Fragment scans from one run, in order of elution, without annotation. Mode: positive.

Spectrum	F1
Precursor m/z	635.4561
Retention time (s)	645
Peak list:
355.2138,1.00; 337.2080,0.68; 373.2269,0.55; 338.2125,0.24; 356.2153,0.20; 321.2419,0.19; 335.2515,0.15; 374.2332,0.12
339.2012,0.11; 327.2366,0.09; 375.2352,0.09; 159.1192,0.09; 339.2314,0.08; 633.4218,0.08; 334.2494,0.08; 107.0857,0.08
341.2097,0.07; 299.2573,0.07; 322.2408,0.07; 357.2264,0.07; 337.1513,0.07; 329.2335,0.06; 336.2363,0.06; 335.1322,0.06
255.0148,0.06; 360.2121,0.06; 508.8475,0.06; 149.0988,0.06
END

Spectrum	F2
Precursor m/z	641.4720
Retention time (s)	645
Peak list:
343.2209,1.00; 344.2253,0.21; 321.2392,0.15; 345.2337,0.12; 299.2524,0.08; 155.0641,0.07; 345.2032,0.05; 109.1036,0.05
253.1389,0.04; 350.2722,0.04; 341.2083,0.04; 281.2468,0.04; 322.2433,0.04; 253.2460,0.04; 277.2066,0.04; 349.2660,0.04
342.1617,0.04; 95.0913,0.04; 639.2595,0.03; 327.2226,0.03; 359.2229,0.03; 565.2753,0.03; 342.1971,0.03; 330.7210,0.03
150.1391,0.03; 621.4703,0.03; 373.2209,0.03; 341.6655,0.03
END

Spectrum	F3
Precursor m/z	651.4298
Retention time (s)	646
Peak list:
371.1887,1.00; 353.1775,0.36; 373.1900,0.36; 372.1926,0.20; 299.1078,0.16; 355.1805,0.15; 370.1896,0.15; 271.0819,0.13
215.0595,0.11; 352.1742,0.10; 391.1982,0.10; 321.2391,0.09; 369.1815,0.08; 275.0855,0.08; 350.1523,0.08; 351.1655,0.08
389.2021,0.07; 173.0092,0.07; 649.4464,0.07; 189.0065,0.06; 356.1774,0.06; 350.2631,0.06; 354.1749,0.06; 273.0743,0.06
373.2663,0.05; 289.0950,0.05; 351.2498,0.05; 313.1187,0.05
END

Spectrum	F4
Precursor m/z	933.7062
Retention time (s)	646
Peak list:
635.4581,1.00; 636.4597,0.51; 355.2165,0.24; 637.4628,0.15; 373.2193,0.13; 337.2059,0.13; 635.5509,0.09; 356.2245,0.06
338.2058,0.04; 374.2294,0.04; 337.2616,0.04; 636.1966,0.03; 636.6003,0.03; 369.9801,0.03; 635.3785,0.03; 375.2335,0.03
456.2933,0.03; 485.3693,0.03; 357.2275,0.02; 464.2684,0.02; 639.4564,0.02; 484.3585,0.02; 638.4658,0.02; 179.9984,0.02
474.2287,0.02; 196.1377,0.02; 451.7036,0.02; 213.1659,0.02
END

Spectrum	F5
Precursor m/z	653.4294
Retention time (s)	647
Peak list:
371.1886,1.00; 373.1906,0.52; 353.1764,0.35; 372.1919,0.32; 391.2046,0.22; 215.0562,0.18; 374.1852,0.17; 354.1820,0.16
375.1873,0.15; 651.4272,0.15; 271.0820,0.15; 352.1735,0.14; 355.1806,0.14; 284.0886,0.13; 273.0793,0.12; 321.2445,0.12
243.0566,0.11; 653.4298,0.11; 203.0225,0.11; 291.0906,0.11; 357.1949,0.11; 356.1798,0.11; 217.0856,0.10; 271.1278,0.10
377.1836,0.10; 297.0977,0.10; 322.2378,0.09; 357.2781,0.09
END

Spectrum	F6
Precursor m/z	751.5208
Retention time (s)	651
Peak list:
590.4243,1.00; 591.4240,0.53; 751.5207,0.44; 608.4204,0.43; 733.5209,0.39; 609.4289,0.27; 749.2963,0.27; 377.1355,0.27
578.1463,0.26; 592.4288,0.25; 455.3063,0.24; 548.2720,0.24; 547.2714,0.24; 377.2359,0.21; 626.4279,0.21; 471.3465,0.21
716.5138,0.20; 591.4839,0.18; 457.3082,0.17; 358.2669,0.17; 376.1239,0.17; 457.3322,0.16; 451.2852,0.16; 627.4407,0.16
610.4414,0.16; 354.1607,0.15; 592.5223,0.15; 580.1526,0.15
END

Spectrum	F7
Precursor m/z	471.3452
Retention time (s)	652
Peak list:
471.3432,1.00; 321.2729,0.09; 165.0921,0.08; 469.3176,0.06; 321.2353,0.05; 337.2009,0.05; 322.2852,0.05; 443.3266,0.05
160.0819,0.04; 97.1000,0.04; 149.1313,0.04; 250.1594,0.04; 312.2885,0.04; 167.0804,0.04; 93.0706,0.03; 213.1638,0.03
241.2055,0.03; 213.0826,0.03; 206.0644,0.03; 313.2076,0.03; 434.0426,0.03; 152.0777,0.03; 261.2262,0.03; 403.3755,0.03
73.9599,0.03; 432.0529,0.03; 155.0866,0.03; 177.1649,0.03
END

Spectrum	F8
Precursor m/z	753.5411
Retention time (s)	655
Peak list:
592.4360,1.00; 593.4376,0.49; 610.4478,0.28; 611.4521,0.19; 717.5206,0.18; 457.3265,0.15; 321.2374,0.13; 165.0894,0.13
594.4447,0.12; 718.5075,0.11; 425.3421,0.11; 151.0733,0.10; 328.1595,0.08; 453.3019,0.07; 751.5109,0.07; 590.4243,0.06
191.0996,0.06; 591.4056,0.06; 456.3364,0.06; 626.4294,0.05; 733.5156,0.05; 426.3383,0.05; 458.3380,0.05; 177.0944,0.05
327.1842,0.04; 165.1664,0.04; 532.4098,0.04; 455.3011,0.04
END

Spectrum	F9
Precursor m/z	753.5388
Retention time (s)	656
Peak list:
592.4354,1.00; 593.4410,0.53; 610.4462,0.33; 594.4478,0.17; 611.4464,0.12; 717.5239,0.12; 718.5241,0.10; 425.3402,0.10
165.0928,0.09; 328.1542,0.09; 457.3234,0.08; 590.4211,0.08; 330.1535,0.07; 455.3098,0.06; 321.2393,0.06; 293.1899,0.05
733.5040,0.05; 414.3294,0.04; 593.5480,0.04; 459.2621,0.04; 459.2917,0.04; 300.1632,0.03; 612.4451,0.03; 485.3400,0.03
247.1752,0.03; 592.5526,0.03; 149.1004,0.03; 426.3440,0.03
END

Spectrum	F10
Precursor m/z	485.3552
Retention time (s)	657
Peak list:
485.3605,1.00; 483.3425,0.78; 321.2704,0.17; 482.3814,0.16; 397.2720,0.14; 319.2556,0.13; 175.1468,0.11; 215.0980,0.10
482.3279,0.09; 189.1109,0.09; 398.2750,0.09; 177.1584,0.08; 322.2719,0.08; 123.1204,0.07; 471.3663,0.07; 65.0380,0.07
202.0917,0.07; 141.0710,0.07; 167.1369,0.07; 230.2107,0.07; 143.0777,0.07; 231.1738,0.07; 287.2329,0.07; 133.1036,0.07
483.4533,0.07; 151.1096,0.07; 206.1630,0.07; 226.1542,0.07
END

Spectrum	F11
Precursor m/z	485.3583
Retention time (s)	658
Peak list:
485.3592,1.00; 483.3419,0.51; 397.2700,0.24; 321.2717,0.23; 319.2603,0.11; 482.3590,0.10; 237.1843,0.09; 175.1051,0.09
159.1134,0.08; 337.2131,0.08; 109.0987,0.07; 169.0835,0.07; 205.0014,0.07; 129.8961,0.07; 155.1509,0.07; 301.1484,0.06
147.1136,0.06; 108.0909,0.06; 276.2069,0.06; 181.2241,0.06; 195.1752,0.06; 229.1706,0.06; 111.0495,0.06; 176.0674,0.06
191.1391,0.06; 197.0988,0.06; 323.2369,0.06; 413.3409,0.06
END

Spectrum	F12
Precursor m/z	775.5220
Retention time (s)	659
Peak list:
775.5275,1.00; 155.0722,0.32; 773.4966,0.18; 327.2258,0.17; 475.2265,0.16; 321.2279,0.15; 471.3411,0.13; 275.1739,0.12
293.1910,0.12; 439.2867,0.12; 757.5052,0.12; 520.6904,0.11; 315.0858,0.11; 472.3672,0.11; 577.4059,0.11; 130.0502,0.11
473.3373,0.10; 127.0421,0.10; 156.0690,0.10; 187.1126,0.10; 341.1909,0.10; 296.0620,0.10; 337.2772,0.10; 299.1414,0.10
341.0771,0.10; 483.3613,0.09; 616.1801,0.09; 259.0586,0.09
END

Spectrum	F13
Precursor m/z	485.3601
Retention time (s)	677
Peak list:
485.3612,1.00; 483.3413,0.05; 135.0828,0.05; 111.0455,0.05; 321.2728,0.05; 165.0910,0.04; 263.1736,0.04; 131.0269,0.04
163.1458,0.03; 280.1325,0.03; 402.3665,0.03; 375.2556,0.03; 419.1691,0.03; 302.3268,0.03; 306.9585,0.03; 299.2380,0.03
388.8026,0.03; 180.0782,0.03; 253.1933,0.03; 107.0952,0.03; 133.0916,0.03; 135.1221,0.03; 180.0435,0.03; 368.7191,0.03
441.1241,0.03; 482.3567,0.03; 147.0785,0.03; 225.1680,0.03
END

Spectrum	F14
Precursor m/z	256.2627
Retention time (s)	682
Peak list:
256.2617,1.00; 130.1225,0.17; 158.1584,0.14; 149.1318,0.13; 178.2074,0.12; 231.8963,0.11; 93.0704,0.11; 196.0144,0.11
239.1011,0.11; 177.1105,0.10; 119.0844,0.10; 165.0744,0.10; 220.0261,0.10; 123.0781,0.10; 172.9163,0.10; 84.8920,0.10
174.9085,0.10; 181.1489,0.10; 144.1335,0.10; 188.0897,0.10; 208.8956,0.10; 213.0531,0.09; 102.0939,0.09; 195.0971,0.09
202.8749,0.09; 233.8953,0.09; 239.1718,0.09; 144.0922,0.09
END

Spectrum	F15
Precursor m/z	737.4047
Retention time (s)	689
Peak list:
391.1878,1.00; 392.1905,0.21; 735.4867,0.15; 393.1873,0.09; 369.2028,0.09; 393.2455,0.06; 141.0709,0.06; 387.2553,0.05
389.1704,0.05; 235.0188,0.04; 371.2074,0.04; 134.1071,0.04; 301.1489,0.04; 102.0664,0.04; 97.8653,0.03; 350.1042,0.03
109.9567,0.03; 195.1113,0.03; 297.1300,0.03; 268.9282,0.03; 365.2495,0.03; 566.6663,0.03; 378.0132,0.03; 379.4367,0.03
733.5212,0.03; 219.9468,0.03; 350.1935,0.03; 363.6936,0.03
END

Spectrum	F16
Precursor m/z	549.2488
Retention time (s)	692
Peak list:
549.2473,1.00; 521.2531,0.39; 493.2656,0.20; 523.2611,0.10; 522.2583,0.09; 433.2011,0.08; 462.1877,0.07; 421.2381,0.07
492.2193,0.06; 478.2479,0.06; 490.2533,0.06; 217.1923,0.06; 369.2023,0.06; 495.2745,0.05; 495.2358,0.05; 434.2405,0.05
413.3078,0.05; 225.1595,0.05; 476.2157,0.05; 48.9043,0.05; 386.3453,0.05; 461.1863,0.05; 162.9995,0.05; 547.4286,0.05
532.2722,0.05; 493.2982,0.05; 497.2718,0.05; 154.0558,0.04
END

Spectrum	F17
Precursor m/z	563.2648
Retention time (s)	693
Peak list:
563.2657,1.00; 504.2531,0.08; 490.2300,0.06; 505.2604,0.04; 561.4042,0.04; 545.2601,0.03; 500.1398,0.02; 445.2291,0.02
322.1794,0.02; 187.1445,0.02; 501.1469,0.02; 489.2192,0.02; 177.1343,0.02; 400.1141,0.02; 381.8678,0.02; 506.2769,0.02
221.1894,0.01; 468.1904,0.01; 315.0409,0.01; 561.5856,0.01; 145.0578,0.01; 514.8278,0.01; 554.4158,0.01; 134.9392,0.01
223.0973,0.01; 456.5053,0.01; 505.3148,0.01; 161.0942,0.01
END

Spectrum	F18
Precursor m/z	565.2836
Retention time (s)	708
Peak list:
565.2800,1.00; 563.2622,0.16; 508.2442,0.13; 506.2570,0.09; 327.2243,0.09; 563.4511,0.08; 474.1092,0.08; 534.2477,0.08
563.3237,0.08; 351.1937,0.07; 563.3826,0.07; 483.2610,0.07; 535.2516,0.07; 158.9622,0.07; 533.2495,0.07; 125.0933,0.06
189.1602,0.06; 190.0142,0.06; 321.2103,0.06; 138.1352,0.06; 155.0767,0.06; 178.1228,0.06; 276.1409,0.06; 137.0884,0.06
131.0836,0.06; 279.8395,0.06; 474.2451,0.06; 233.1881,0.06
END

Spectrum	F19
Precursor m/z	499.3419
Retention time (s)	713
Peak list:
499.3372,1.00; 497.3518,0.12; 283.2117,0.08; 131.0883,0.08; 105.0725,0.07; 140.0978,0.07; 349.1942,0.07; 355.0315,0.06
163.1524,0.06; 327.2308,0.06; 230.0754,0.06; 362.1682,0.06; 254.9105,0.06; 177.0820,0.06; 436.3320,0.05; 142.0716,0.05
376.0567,0.05; 438.2440,0.05; 129.0752,0.05; 194.8702,0.05; 241.1841,0.05; 368.0439,0.05; 391.0557,0.05; 81.0953,0.05
339.3104,0.05; 442.3357,0.05; 260.1353,0.05; 442.8040,0.05
END

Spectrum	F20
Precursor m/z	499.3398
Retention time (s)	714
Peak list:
499.3404,1.00; 497.3439,0.15; 497.3734,0.09; 231.1861,0.07; 417.0594,0.06; 145.1228,0.06; 176.1652,0.06; 355.1886,0.06
215.1927,0.06; 177.1295,0.06; 227.1959,0.06; 277.0733,0.06; 137.1277,0.06; 202.0354,0.06; 247.0398,0.06; 344.2897,0.06
344.7398,0.06; 267.1679,0.06; 281.8784,0.06; 304.1613,0.06; 395.1462,0.06; 133.1032,0.06; 439.3639,0.06; 171.0087,0.06
135.1243,0.05; 179.0154,0.05; 284.2595,0.05; 236.9917,0.05
END

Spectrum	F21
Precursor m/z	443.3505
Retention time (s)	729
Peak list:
149.0958,1.00; 165.0904,0.60; 150.1002,0.16; 177.0909,0.15; 205.1184,0.15; 191.1028,0.13; 219.1377,0.10; 179.1022,0.08
204.1116,0.08; 166.0915,0.07; 203.1023,0.07; 427.3591,0.07; 109.1001,0.06; 190.0944,0.06; 123.0828,0.06; 145.0950,0.06
187.1197,0.06; 217.1188,0.06; 229.1624,0.06; 189.1268,0.05; 163.1100,0.05; 173.1325,0.05; 135.1173,0.04; 151.0756,0.04
232.1541,0.04; 123.1160,0.04; 289.2545,0.04; 105.0696,0.04
END

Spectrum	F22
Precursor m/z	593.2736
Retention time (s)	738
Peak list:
593.2751,1.00; 533.2602,0.28; 534.2543,0.14; 462.2421,0.08; 461.2341,0.08; 460.2263,0.07; 492.2477,0.06; 561.2594,0.05
535.2668,0.05; 335.2588,0.05; 505.2266,0.04; 566.2562,0.04; 470.2716,0.04; 564.2358,0.04; 447.2218,0.03; 465.2919,0.03
565.2911,0.03; 549.2895,0.03; 417.2940,0.03; 335.3229,0.03; 110.0713,0.03; 184.8381,0.03; 137.0578,0.03; 181.1222,0.03
213.0909,0.03; 565.2422,0.03; 281.1574,0.03; 547.0085,0.03
END

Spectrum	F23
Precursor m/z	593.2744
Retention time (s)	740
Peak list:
593.2729,1.00; 533.2590,0.14; 335.2550,0.14; 336.2568,0.13; 461.2333,0.12; 534.2599,0.12; 161.1296,0.10; 180.1013,0.10
181.1142,0.09; 491.2457,0.09; 287.1281,0.08; 279.2355,0.08; 235.1862,0.08; 253.1325,0.08; 145.0985,0.08; 330.2139,0.08
135.1125,0.07; 178.1650,0.07; 226.0613,0.07; 505.2358,0.07; 521.9514,0.07; 265.2182,0.07; 437.1616,0.07; 317.2534,0.07
337.2439,0.07; 346.1820,0.07; 135.0755,0.07; 219.1926,0.06
END

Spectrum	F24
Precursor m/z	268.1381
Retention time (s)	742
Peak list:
238.1278,1.00; 202.0984,0.88; 197.1115,0.32; 216.0986,0.31; 195.0936,0.27; 209.1073,0.27; 215.1027,0.26; 224.1335,0.24
188.0839,0.23; 211.1224,0.22; 194.0909,0.22; 231.1150,0.19; 210.1139,0.19; 165.0670,0.18; 218.1348,0.16; 204.1059,0.16
196.1009,0.15; 230.7389,0.14; 190.0994,0.14; 217.1237,0.13; 233.0984,0.13; 168.0814,0.13; 175.8882,0.12; 217.1016,0.12
228.0935,0.12; 191.0980,0.12; 211.0014,0.12; 253.1265,0.12
END

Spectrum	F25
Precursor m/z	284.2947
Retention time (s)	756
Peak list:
284.2918,1.00; 149.1271,0.20; 143.0554,0.20; 210.8816,0.18; 201.0528,0.18; 115.9646,0.17; 121.1017,0.17; 171.0494,0.15
192.8709,0.15; 183.1077,0.13; 178.1671,0.13; 185.0521,0.13; 114.0971,0.12; 98.9619,0.12; 102.0887,0.12; 111.1167,0.12
108.0477,0.12; 115.0457,0.12; 164.0702,0.12; 184.0719,0.12; 203.1446,0.12; 233.8964,0.11; 93.0707,0.11; 134.0967,0.11
177.1772,0.11; 197.1326,0.11; 133.1018,0.11; 147.1204,0.11
END

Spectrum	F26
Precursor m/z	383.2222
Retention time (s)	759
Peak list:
383.2184,1.00; 171.0000,0.11; 381.0955,0.10; 107.0847,0.10; 109.0997,0.09; 149.1368,0.09; 128.1124,0.09; 86.0369,0.08
169.0294,0.08; 184.9850,0.07; 140.9763,0.07; 97.0666,0.07; 139.1148,0.07; 176.9863,0.07; 342.1017,0.06; 135.0155,0.06
210.0062,0.06; 327.2228,0.06; 202.1453,0.06; 174.9839,0.06; 185.0139,0.06; 216.2012,0.06; 236.1261,0.06; 124.9731,0.06
144.0064,0.06; 144.0851,0.06; 171.0812,0.06; 182.1537,0.06
END

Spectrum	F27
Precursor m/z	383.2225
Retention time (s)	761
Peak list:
383.2204,1.00; 190.9993,0.28; 381.2749,0.22; 109.1029,0.20; 201.0208,0.20; 239.1135,0.17; 135.1114,0.16; 265.0803,0.13
205.0979,0.13; 159.1149,0.13; 142.9925,0.13; 327.1113,0.12; 111.1206,0.12; 128.1034,0.12; 70.8914,0.12; 219.0320,0.12
162.9971,0.12; 111.0449,0.11; 222.9816,0.11; 185.1355,0.11; 203.0207,0.11; 158.1060,0.11; 170.9694,0.11; 183.0483,0.11
206.0099,0.11; 224.1437,0.11; 321.8265,0.11; 123.1157,0.11
END

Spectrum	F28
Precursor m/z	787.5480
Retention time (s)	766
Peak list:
787.5464,1.00; 395.2588,0.11; 358.3066,0.04; 155.0892,0.04; 258.7329,0.04; 396.3207,0.04; 145.0294,0.04; 303.1707,0.04
126.0244,0.04; 203.1389,0.03; 204.1118,0.03; 108.0786,0.03; 750.1440,0.03; 187.1128,0.03; 471.5611,0.03; 755.4779,0.03
361.3250,0.03; 767.4683,0.03; 426.7357,0.03; 684.9094,0.03; 223.1246,0.03; 358.3763,0.03; 410.3361,0.03; 518.2943,0.03
647.2888,0.03; 784.5815,0.03; 130.1682,0.03; 262.1557,0.03
END

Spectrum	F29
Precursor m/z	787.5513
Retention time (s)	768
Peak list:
787.5486,1.00; 599.4653,0.12; 179.1830,0.10; 358.2831,0.10; 785.9092,0.10; 311.2779,0.10; 738.9547,0.10; 537.2905,0.09
726.2577,0.09; 620.4413,0.09; 387.3028,0.09; 428.2974,0.09; 375.1323,0.09; 114.0971,0.08; 173.1391,0.08; 306.1753,0.08
160.8072,0.08; 189.1631,0.08; 206.1073,0.08; 355.1774,0.08; 421.3090,0.08; 320.2209,0.08; 636.3712,0.08; 784.5048,0.08
667.1927,0.08; 186.0731,0.08; 327.8206,0.08; 383.3307,0.08
END

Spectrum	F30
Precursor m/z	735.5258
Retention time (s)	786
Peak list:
592.4303,1.00; 717.5208,0.75; 610.4413,0.73; 735.5201,0.63; 184.0745,0.58; 611.4436,0.55; 593.4279,0.37; 718.5251,0.34
185.0787,0.21; 594.4492,0.20; 609.4184,0.19; 207.1194,0.18; 312.7483,0.18; 517.7501,0.18; 592.2052,0.18; 506.3882,0.16
190.9905,0.16; 619.1680,0.16; 166.0924,0.16; 239.1811,0.16; 310.1419,0.16; 275.2130,0.15; 619.3917,0.15; 355.2590,0.15
426.2625,0.15; 518.4966,0.15; 533.5269,0.15; 510.8352,0.15
END

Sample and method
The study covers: Homo sapiens, Rattus norvegicus
Mass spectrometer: maXis
Preparation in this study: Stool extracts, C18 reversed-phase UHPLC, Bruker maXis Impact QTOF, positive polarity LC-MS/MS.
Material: stool
Method: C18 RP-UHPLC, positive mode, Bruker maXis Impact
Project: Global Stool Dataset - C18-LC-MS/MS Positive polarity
